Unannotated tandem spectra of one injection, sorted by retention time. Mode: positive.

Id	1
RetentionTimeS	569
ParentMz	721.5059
m/z                relative abundance
-------------------------------------
720.115            129
720.446            101
720.781            60
721.106            68
721.507            10000
END

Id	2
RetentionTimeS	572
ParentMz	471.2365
m/z                relative abundance
-------------------------------------
142.938            1938
471.235            10000
END

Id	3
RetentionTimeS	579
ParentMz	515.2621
m/z                relative abundance
-------------------------------------
142.938            724
395.311            625
397.274            673
435.307            366
455.314            323
457.348            485
513.371            342
515.261            10000
END

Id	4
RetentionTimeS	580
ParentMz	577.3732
m/z                relative abundance
-------------------------------------
133.086            320
144.075            646
166.088            508
177.114            372
377.215            282
575.414            424
577.374            10000
END

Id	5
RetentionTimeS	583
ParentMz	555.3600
m/z                relative abundance
-------------------------------------
133.085            681
177.109            533
188.102            435
333.187            388
377.212            320
439.335            364
479.334            379
553.277            418
555.360            10000
END

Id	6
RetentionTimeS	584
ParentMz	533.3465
m/z                relative abundance
-------------------------------------
133.086            222
144.076            634
177.111            268
221.135            207
419.228            243
421.243            197
457.349            763
525.280            247
530.829            195
531.385            372
533.346            10000
END

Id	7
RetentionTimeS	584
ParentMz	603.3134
m/z                relative abundance
-------------------------------------
142.938            215
287.148            146
483.364            864
499.357            117
523.358            173
603.313            10000
END

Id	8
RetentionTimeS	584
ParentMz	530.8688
m/z                relative abundance
-------------------------------------
144.076            3677
166.092            3386
177.110            10000
313.215            3999
333.188            4451
529.368            5000
END

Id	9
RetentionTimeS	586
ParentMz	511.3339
m/z                relative abundance
-------------------------------------
133.086            365
144.076            295
166.090            176
177.111            312
221.138            193
333.189            199
377.214            152
421.241            228
511.334            10000
END

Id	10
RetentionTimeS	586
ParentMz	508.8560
m/z                relative abundance
-------------------------------------
133.086            10000
144.076            7329
166.089            5991
177.111            4993
188.104            1901
221.137            1803
333.188            1868
377.217            2125
481.258            3286
END

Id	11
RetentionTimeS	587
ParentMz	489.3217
m/z                relative abundance
-------------------------------------
133.084            446
144.076            369
177.112            443
221.138            169
331.172            145
333.189            164
377.211            192
463.245            132
481.262            216
486.320            144
486.811            320
487.361            285
489.321            10000
END

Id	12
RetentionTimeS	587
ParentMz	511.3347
m/z                relative abundance
-------------------------------------
133.085            466
166.091            406
177.112            596
333.187            400
377.214            406
511.334            10000
END

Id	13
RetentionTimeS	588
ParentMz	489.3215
m/z                relative abundance
-------------------------------------
133.086            453
144.075            244
177.112            313
289.161            287
333.189            298
377.213            261
421.236            222
481.258            282
487.360            354
489.321            10000
END

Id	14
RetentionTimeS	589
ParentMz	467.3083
m/z                relative abundance
-------------------------------------
133.085            437
177.113            328
221.139            244
333.186            307
377.211            337
467.309            10000
END

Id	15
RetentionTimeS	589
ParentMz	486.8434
m/z                relative abundance
-------------------------------------
133.086            10000
144.076            6494
166.089            4934
177.113            4312
333.186            7534
481.258            5298
484.373            3274
END

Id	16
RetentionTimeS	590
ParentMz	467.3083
m/z                relative abundance
-------------------------------------
144.077            562
166.087            413
177.112            488
333.188            336
437.236            261
464.296            238
464.799            228
467.307            10000
END

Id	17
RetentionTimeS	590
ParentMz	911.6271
m/z                relative abundance
-------------------------------------
133.086            124
177.110            90
907.676            98
908.675            76
911.627            10000
END

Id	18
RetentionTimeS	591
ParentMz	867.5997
m/z                relative abundance
-------------------------------------
133.085            137
867.601            10000
END

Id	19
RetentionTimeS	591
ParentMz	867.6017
m/z                relative abundance
-------------------------------------
133.086            86
867.602            10000
END

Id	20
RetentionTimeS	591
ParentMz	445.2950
m/z                relative abundance
-------------------------------------
133.088            886
177.111            583
437.236            769
442.284            501
442.789            773
443.329            583
445.295            10000
END

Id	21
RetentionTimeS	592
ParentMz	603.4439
m/z                relative abundance
-------------------------------------
603.307            145
603.444            10000
END

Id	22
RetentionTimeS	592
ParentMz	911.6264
m/z                relative abundance
-------------------------------------
823.573            560
824.576            511
911.626            10000
END

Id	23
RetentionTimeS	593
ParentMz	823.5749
m/z                relative abundance
-------------------------------------
823.446            221
823.575            10000
END

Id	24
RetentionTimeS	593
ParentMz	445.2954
m/z                relative abundance
-------------------------------------
133.085            1309
445.295            10000
END

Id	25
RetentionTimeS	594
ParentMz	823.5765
m/z                relative abundance
-------------------------------------
823.449            98
823.576            10000
END

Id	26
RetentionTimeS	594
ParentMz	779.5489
m/z                relative abundance
-------------------------------------
779.422            163
779.550            10000
END

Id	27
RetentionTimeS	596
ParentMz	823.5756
m/z                relative abundance
-------------------------------------
820.630            114
823.576            10000
END

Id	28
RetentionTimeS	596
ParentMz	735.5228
m/z                relative abundance
-------------------------------------
735.395            85
735.524            10000
END

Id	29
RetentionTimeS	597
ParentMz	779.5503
m/z                relative abundance
-------------------------------------
779.550            10000
END

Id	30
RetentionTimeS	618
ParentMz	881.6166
m/z                relative abundance
-------------------------------------
133.086            102
177.112            89
877.681            103
878.667            79
881.617            10000
END

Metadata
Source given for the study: Homo sapiens
Mass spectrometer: maXis
Preparation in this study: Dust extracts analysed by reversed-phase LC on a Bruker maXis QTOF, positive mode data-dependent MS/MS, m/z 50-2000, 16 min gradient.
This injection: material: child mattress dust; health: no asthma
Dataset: Mattress Dust
Accession: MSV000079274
